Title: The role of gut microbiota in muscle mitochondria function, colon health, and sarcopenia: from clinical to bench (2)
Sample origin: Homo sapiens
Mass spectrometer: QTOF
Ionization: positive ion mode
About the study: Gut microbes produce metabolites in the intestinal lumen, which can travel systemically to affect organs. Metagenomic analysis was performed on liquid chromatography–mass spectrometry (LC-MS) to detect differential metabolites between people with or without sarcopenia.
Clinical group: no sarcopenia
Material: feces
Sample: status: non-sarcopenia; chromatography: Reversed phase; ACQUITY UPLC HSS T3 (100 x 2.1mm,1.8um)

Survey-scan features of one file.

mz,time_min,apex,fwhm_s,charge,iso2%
371.160,4.56,1.5e3,3,-,-
448.342,4.60,4.2e3,4,1,-
430.331,4.60,3.3e3,3,1,-
319.165,4.61,3.6e3,3,1,-
341.147,4.61,1.9e3,3,-,-
706.452,4.62,2.1e4,3,1,6
229.141,4.62,1.2e4,4,1,-
207.159,4.62,1.1e4,4,1,-
151.096,4.62,1.3e3,4,-,-
300.217,4.64,2.7e3,3,1,-
183.078,4.69,2.4e3,2,-,-
205.060,4.69,1.7e3,3,-,-
594.331,4.70,3.6e3,7,1,-
613.298,4.73,6.7e3,5,1,8
629.265,4.73,1.6e3,6,1,-
591.319,4.74,5.8e5,7,1,6
319.165,4.75,2.2e3,3,1,-
621.327,4.84,6.0e3,5,1,8
333.181,4.94,3.1e4,3,1,2
387.189,4.94,1.1e4,3,1,-
355.163,4.94,3.3e3,3,1,-
210.112,4.94,3.1e3,3,1,-
209.105,4.94,2.1e3,4,-,-
301.154,4.94,1.6e3,3,1,-
255.065,4.95,1.5e3,3,-,-
621.327,5.03,5.3e3,6,1,8
353.149,5.04,1.3e3,3,-,-
302.233,5.06,5.4e3,4,1,-
381.310,5.10,1.2e3,3,1,-
307.096,5.14,8.3e4,3,1,2
243.134,5.14,1.1e4,3,1,-
329.077,5.14,4.7e3,3,1,-
306.092,5.14,1.9e3,3,-,-
162.032,5.14,1.7e3,3,-,-
635.164,5.14,1.4e3,2,-,-
98.070,5.14,1.4e3,3,-,-
333.181,5.21,1.3e3,3,1,-
432.347,5.28,1.3e3,3,-,-
249.041,5.31,1.3e3,3,-,-
246.243,5.34,3.5e4,3,1,-
490.351,5.37,1.7e3,3,1,-
276.159,5.40,5.3e3,3,1,-
274.144,5.41,1.7e3,3,-,-
290.269,5.42,9.0e3,3,1,-
358.259,5.43,2.8e3,3,1,-
334.295,5.49,1.1e3,4,-,-
274.144,5.52,3.2e3,3,1,-
490.352,5.52,2.3e3,3,1,-
395.289,5.54,2.2e3,4,1,-
379.295,5.57,1.3e3,3,-,-
128.027,5.63,3.5e3,3,-,-
379.296,5.69,1.9e4,6,1,3
398.342,5.70,6.3e4,3,1,2
383.327,5.73,2.5e3,3,1,-
204.099,5.74,1.6e3,3,-,-
591.316,5.75,1.6e3,5,1,-
373.274,5.76,1.7e4,2,1,2
839.562,5.76,7.0e3,2,1,10
355.262,5.76,2.7e3,3,1,-
361.285,5.78,1.8e3,3,1,-
226.180,5.80,6.1e3,3,1,-
266.173,5.80,4.8e3,3,-,-
244.191,5.80,3.7e3,3,1,-
331.165,5.92,1.2e3,3,-,-
414.336,5.97,3.1e3,4,1,-
256.964,5.97,1.8e3,148,-,-
361.175,6.02,4.2e3,3,1,-
363.191,6.06,2.5e3,3,1,-
381.311,6.07,1.4e3,5,1,-
363.191,6.15,2.4e3,3,1,-
373.273,6.17,1.8e3,3,1,-
839.562,6.18,5.1e3,2,1,-
817.580,6.18,3.1e3,2,1,-
295.226,6.19,1.1e3,28,-,-
205.143,6.22,1.9e4,5,1,-
333.181,6.22,3.3e3,3,-,-
303.111,6.22,1.9e3,4,-,-
227.126,6.23,1.5e5,5,1,1
87.044,6.23,5.9e4,5,1,-
243.099,6.23,2.3e3,5,-,-
222.170,6.23,1.5e3,6,-,-
361.176,6.26,5.0e3,3,1,-
345.060,6.28,1.7e3,8,-,-
274.275,6.30,2.9e5,3,1,1
813.549,6.32,1.6e3,3,1,-
230.248,6.35,1.5e3,6,-,-
835.531,6.36,1.0e4,2,1,9
407.279,6.36,7.9e3,3,1,-
429.261,6.36,3.8e3,3,1,-
830.575,6.36,2.0e3,2,1,-
389.268,6.36,1.3e3,3,1,-
318.301,6.36,1.2e5,3,1,1
362.327,6.42,1.4e4,4,1,-
406.352,6.43,2.0e3,3,1,-
418.212,6.50,1.5e3,5,1,-
386.290,6.51,1.2e3,4,1,-
228.196,6.64,1.4e4,7,1,-
250.178,6.64,9.4e3,7,1,-
180.978,6.65,1.7e3,165,-,-
185.115,6.74,2.7e3,34,-,-
316.285,6.80,1.7e3,4,1,-
292.235,6.85,2.3e4,2,1,-
373.274,6.88,9.4e3,5,-,-
817.584,6.90,3.5e5,5,1,10
839.565,6.90,1.7e5,4,1,7
855.536,6.90,2.6e4,4,1,10
799.570,6.90,3.4e3,4,1,12
447.250,6.90,2.3e3,4,1,-
834.608,6.90,2.7e4,4,1,6
355.263,6.90,7.7e3,5,1,-
374.277,6.90,2.0e3,5,1,-
897.519,6.92,1.3e3,2,1,44
426.321,6.93,1.7e4,6,1,-
924.537,6.93,1.6e3,3,-,-
432.311,6.97,6.5e3,3,1,-
414.300,6.97,4.9e3,3,1,-
472.303,6.97,2.1e3,2,1,-
274.274,7.00,1.6e3,9,1,-
227.126,7.01,6.2e3,69,-,-
87.044,7.01,3.6e3,69,-,-
205.143,7.01,1.2e3,69,-,-
295.226,7.06,1.3e3,17,-,-
426.321,7.08,1.9e3,5,-,-
357.278,7.08,1.6e3,3,-,-
475.339,7.08,1.3e3,3,-,-
358.295,7.10,5.3e3,4,1,-
189.091,7.10,1.2e3,3,-,-
293.210,7.11,1.3e3,36,-,-
302.306,7.22,1.2e5,4,1,1
318.300,7.23,1.1e3,5,-,-
346.332,7.27,2.5e4,3,1,-
390.357,7.31,2.2e3,4,1,-
415.211,7.35,9.3e3,3,1,-
437.193,7.35,3.2e3,3,1,-
185.115,7.36,3.0e3,60,-,-
180.978,7.36,1.7e3,60,-,-
286.144,7.42,1.3e3,3,1,-
269.211,7.47,1.2e3,22,-,-
581.238,7.49,5.4e3,3,1,-
583.252,7.49,2.1e3,3,1,-
300.290,7.55,2.9e3,4,1,-
282.279,7.55,1.2e3,5,-,-
393.287,7.58,4.1e4,3,1,2
376.260,7.58,1.4e4,3,1,2
398.242,7.58,1.4e4,3,1,-
98.975,7.65,8.8e3,70,1,-
291.193,7.66,1.2e3,28,-,-
473.263,7.72,1.2e3,5,1,-
415.212,7.73,1.1e5,4,1,2
432.239,7.73,7.0e4,3,1,2
437.194,7.73,3.6e4,4,1,2
453.168,7.73,1.4e4,3,1,5
119.085,7.73,6.5e3,4,1,-
851.396,7.73,3.1e3,3,1,13
281.139,7.73,2.4e3,4,1,-
135.081,7.73,1.8e3,4,-,-
460.269,7.73,1.8e3,5,1,-
140.002,7.82,2.2e3,70,-,-
304.300,7.88,1.9e3,5,-,-
101.950,7.88,1.2e3,69,-,-
256.964,7.91,1.8e3,69,-,-
209.154,7.93,1.6e3,4,-,-
437.193,7.95,4.4e3,3,1,-
415.212,7.96,6.9e3,3,1,-
319.224,7.99,1.1e3,16,-,-
398.326,8.06,1.3e3,4,1,-
415.212,8.08,5.6e3,2,1,-
437.193,8.09,3.8e3,3,1,-
357.280,8.12,1.3e5,3,1,1
807.575,8.12,8.4e4,2,1,6
415.282,8.12,2.3e4,3,1,2
785.592,8.12,1.6e4,3,1,7
431.256,8.12,1.2e4,3,1,6
375.289,8.12,2.5e3,4,1,-
339.268,8.12,1.5e3,4,-,-
440.277,8.15,2.0e3,3,1,-
892.549,8.15,1.3e3,2,1,-
330.337,8.19,3.3e4,4,1,2
140.002,8.19,2.0e3,57,-,-
415.211,8.19,1.7e3,4,1,-
374.363,8.22,1.3e4,4,1,-
98.975,8.22,7.6e3,54,-,-
256.964,8.22,1.2e3,11,-,-
180.978,8.24,1.5e3,11,-,-
418.388,8.25,1.2e3,5,1,-
357.279,8.29,2.4e3,3,1,-
785.591,8.30,7.2e3,2,1,-
807.573,8.30,4.6e3,2,1,9
424.342,8.34,1.3e3,6,1,-
875.695,8.36,5.7e3,2,-,-
876.699,8.36,5.1e3,2,1,9
438.352,8.36,4.3e3,4,1,9
419.334,8.36,3.5e3,4,-,-
897.675,8.36,1.7e3,2,1,30
476.304,8.36,1.3e3,3,1,-
420.341,8.37,9.4e3,4,1,7
520.340,8.37,3.2e3,3,1,-
460.333,8.37,2.4e3,3,1,-
542.321,8.37,1.5e3,2,-,-
281.247,8.38,1.1e3,29,-,-
